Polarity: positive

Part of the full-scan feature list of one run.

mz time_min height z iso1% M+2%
568.451 14.83 1.3e1 - - -
662.647 14.84 2.8e1 - - -
481.432 14.84 2.2e1 - - -
113.967 14.84 1.6e1 - - -
243.888 14.85 4.7e1 - - -
526.519 14.85 3.9e1 - - -
586.523 14.85 3.1e1 - - -
154.973 14.85 2.3e1 - - -
493.465 14.85 1.6e1 - - -
604.568 14.87 5.6e1 - - -
521.495 14.87 3.2e1 - - -
579.557 14.87 2.8e1 - - -
553.538 14.88 2.8e1 - - -
547.501 14.88 2.4e1 - - -
686.613 14.90 1.8e1 - - -
112.521 14.91 8.0e1 - - -
544.481 14.91 3.7e1 - - -
519.474 14.91 2.3e1 - - -
700.633 14.91 1.9e1 - - -
225.995 14.91 1.1e1 - - -
466.432 14.92 4.3e1 - - -
575.537 14.92 2.4e1 - - -
452.394 14.92 1.7e1 - - -
599.513 14.92 1.5e1 - - -
522.502 14.93 7.9e1 - - -
241.888 14.93 4.8e1 - - -
646.633 14.93 4.1e1 - - -
535.510 14.93 3.4e1 - - -
514.515 14.93 3.0e1 - - -
644.582 14.93 2.8e1 - - -
110.526 14.93 1.3e1 - - -
178.983 14.93 1.2e1 - - -
550.534 14.93 7.8e1 - - -
588.533 14.93 5.3e1 - - -
560.514 14.94 6.5e1 - - -
650.682 14.94 3.7e1 - - -
185.985 14.94 2.2e1 - - -
666.714 14.94 1.8e1 - - -
689.711 14.94 1.5e1 - - -
138.964 14.94 1.1e1 - - -
604.570 14.95 5.3e1 - - -
480.451 14.95 4.7e1 - - -
636.627 14.95 4.3e1 - - -
595.597 14.95 3.3e1 - - -
146.980 14.95 2.5e1 - - -
624.634 14.96 4.0e1 - - -
480.432 14.96 3.0e1 - - -
530.462 14.96 2.9e1 - - -
114.015 14.97 1.8e1 - - -
139.986 14.98 8.9e1 - - -
507.464 14.98 2.5e1 - - -
486.494 14.98 2.0e1 - - -
520.492 14.98 7.7e1 - - -
101.010 14.98 2.2e1 - - -
522.507 15.00 9.0e1 - - -
622.616 15.00 5.7e1 - - -
586.527 15.00 5.1e1 - - -
195.990 15.00 1.6e1 - - -
506.474 15.02 7.9e1 - - -
608.576 15.02 5.1e1 - - -
565.531 15.02 3.0e1 - - -
158.961 15.02 2.8e1 - - -
140.998 15.03 8.0e1 - - -
113.520 15.04 1.8e1 - - -
476.433 15.04 1.5e1 - - -
562.527 15.04 7.7e1 - - -
113.970 15.04 3.0e1 - - -
144.985 15.05 7.7e1 - - -
577.544 15.05 4.8e1 - - -
454.423 15.05 3.1e1 - - -
111.279 15.05 1.9e1 - - -
114.019 15.08 3.7e1 - - -
617.593 15.08 3.3e1 - - -
110.522 15.09 2.0e1 - - -
652.740 15.09 1.7e1 - - -
549.517 15.09 4.9e1 - - -
466.428 15.09 3.5e1 - - -
158.967 15.09 3.3e1 - - -
508.494 15.10 9.0e1 - - -
659.602 15.10 1.6e1 - - -
636.646 15.11 7.3e1 - - -
114.015 15.12 3.5e1 - - -
115.966 15.12 2.5e1 - - -
512.526 15.13 8.0e1 - - -
470.470 15.13 4.3e1 - - -
457.337 15.13 3.2e1 - - -
101.511 15.14 4.3e1 - - -
146.981 15.14 4.2e1 - - -
535.511 15.14 4.0e1 - - -
486.488 15.15 2.3e1 - - -
573.506 15.15 3.1e1 - - -
188.974 15.15 2.4e1 - - -
588.554 15.16 8.1e1 - - -
649.643 15.16 4.1e1 - - -
567.542 15.16 3.3e1 - - -
355.261 15.16 1.3e1 - - -
622.637 15.18 8.0e1 - - -
602.563 15.18 7.5e1 - - -
565.551 15.20 6.8e1 - - -
509.503 15.20 4.1e1 - - -
103.961 15.20 2.1e1 - - -
284.942 15.20 2.0e1 - - -
593.582 15.20 4.4e1 - - -
101.506 15.20 3.4e1 - - -
115.974 15.20 2.7e1 - - -
703.644 15.20 1.4e1 - - -
591.572 15.21 5.0e1 - - -
243.890 15.21 4.2e1 - - -
506.466 15.22 8.0e1 - - -
549.523 15.22 6.2e1 - - -
483.471 15.22 3.1e1 - - -
100.014 15.23 7.1e1 - - -
554.541 15.23 6.1e1 - - -
662.647 15.23 5.5e1 - - -
468.459 15.23 4.6e1 - - -
718.687 15.23 2.4e1 - - -
111.326 15.23 1.1e1 - - -
114.019 15.24 3.8e1 - - -
636.646 15.25 8.0e1 - - -
634.625 15.25 7.8e1 - - -
284.901 15.25 3.7e1 - - -
633.613 15.26 4.6e1 - - -
702.663 15.26 3.5e1 - - -
111.279 15.26 2.0e1 - - -
497.487 15.27 3.8e1 - - -
716.668 15.27 2.5e1 - - -
110.520 15.27 1.9e1 - - -
742.703 15.27 1.6e1 - - -
484.485 15.28 7.1e1 - - -
142.993 15.28 4.7e1 - - -
156.982 15.28 1.8e1 - - -
586.527 15.29 6.3e1 - - -
598.607 15.29 5.1e1 - - -
523.491 15.29 4.7e1 - - -
679.674 15.29 2.8e1 - - -
427.301 15.30 6.5e1 - - -
643.605 15.30 2.6e1 - - -
454.419 15.30 2.5e1 - - -
145.957 15.31 6.1e1 - - -
509.471 15.31 3.4e1 - - -
559.133 15.32 5.8e1 - - -
114.019 15.32 3.0e1 - - -
369.282 15.32 2.6e1 - - -
558.500 15.33 6.1e1 - - -
674.661 15.33 6.0e1 - - -
595.597 15.33 5.4e1 - - -
618.591 15.34 8.3e1 - - -
642.589 15.34 5.0e1 - - -
677.693 15.34 3.4e1 - - -
661.606 15.34 3.0e1 - - -
241.885 15.34 2.7e1 - - -
593.574 15.35 7.7e1 - - -
627.626 15.35 2.9e1 - - -
482.471 15.36 7.4e1 - - -
224.988 15.36 4.1e1 - - -
700.669 15.36 3.9e1 - - -
113.968 15.36 3.2e1 - - -
101.012 15.36 3.3e1 - - -
577.555 15.37 7.2e1 - - -
645.609 15.37 4.4e1 - - -
284.918 15.37 4.1e1 - - -
706.682 15.37 2.8e1 - - -
583.624 15.37 2.5e1 - - -
710.672 15.37 2.3e1 - - -
506.471 15.38 7.5e1 - - -
549.520 15.39 7.3e1 - - -
513.499 15.39 3.2e1 - - -
572.522 15.41 6.9e1 - - -
658.640 15.41 6.0e1 - - -
614.565 15.41 5.8e1 - - -
145.976 15.41 2.7e1 - - -
497.530 15.42 2.7e1 - - -
472.482 15.42 2.5e1 - - -
607.592 15.42 6.5e1 - - -
670.631 15.42 3.7e1 - - -
532.482 15.45 6.6e1 - - -
680.684 15.47 4.3e1 - - -
549.517 15.47 8.2e1 - - -
581.575 15.47 6.7e1 - - -
670.616 15.47 5.5e1 - - -
103.962 15.47 1.9e1 - - -
605.594 15.48 6.3e1 - - -
546.495 15.49 8.0e1 - - -
558.513 15.49 7.3e1 - - -
498.509 15.49 7.3e1 - - -
506.467 15.50 7.5e1 - - -
677.693 15.50 3.6e1 - - -
101.506 15.50 2.4e1 - - -
484.478 15.51 6.5e1 - - -
659.656 15.51 3.0e1 - - -
145.960 15.52 4.7e1 - - -
551.536 15.53 8.2e1 - - -
188.975 15.53 2.0e1 - - -
579.572 15.54 8.1e1 - - -
600.554 15.54 7.6e1 - - -
539.536 15.54 7.4e1 - - -
698.659 15.55 4.1e1 - - -
427.297 15.55 3.2e1 - - -
452.400 15.55 1.8e1 - - -
466.434 15.56 4.1e1 - - -
